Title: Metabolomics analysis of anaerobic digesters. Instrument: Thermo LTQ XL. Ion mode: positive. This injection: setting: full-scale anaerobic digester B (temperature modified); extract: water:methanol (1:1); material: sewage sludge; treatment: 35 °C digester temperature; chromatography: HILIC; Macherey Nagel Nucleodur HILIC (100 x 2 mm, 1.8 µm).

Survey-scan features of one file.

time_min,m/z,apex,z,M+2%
12.82,414.320,1.4e4,-,-
12.83,114.091,1.6e4,-,-
12.83,286.128,1.5e4,-,-
12.83,617.141,1.1e4,-,-
12.85,181.028,6.9e4,-,-
12.85,325.072,6.6e4,-,-
12.85,268.096,4.4e4,-,-
12.85,204.141,3.1e4,-,-
12.85,420.280,1.5e4,-,-
12.85,217.104,1.1e4,-,-
12.86,507.328,3.4e4,-,-
12.86,654.409,1.1e4,-,-
12.86,166.113,8.3e3,-,-
12.89,324.061,1.0e4,-,-
12.91,123.091,2.4e5,-,-
12.91,306.263,1.1e4,-,-
12.91,158.912,9.5e3,-,-
12.91,234.917,9.2e3,-,-
12.92,639.153,2.1e4,-,-
12.94,165.113,1.4e5,-,-
12.94,268.103,2.8e4,-,-
12.94,386.073,1.3e4,-,-
12.94,627.897,1.1e4,-,-
12.94,163.132,8.1e3,-,-
12.94,78.955,8.0e3,-,-
12.95,192.141,1.0e5,-,-
12.97,638.902,1.7e4,-,-
12.97,222.152,1.6e4,-,-
12.98,391.284,1.4e4,-,-
12.98,80.993,1.2e4,-,-
12.98,354.941,1.0e4,-,-
13.00,325.072,7.2e4,-,-
13.00,419.276,3.5e4,-,-
13.00,288.117,2.6e4,-,-
13.00,60.044,1.8e4,-,-
13.00,308.090,1.2e4,-,-
13.00,308.101,1.2e4,-,-
13.00,390.099,1.2e4,-,-
13.01,136.940,3.5e5,-,-
13.01,650.411,1.1e4,-,-
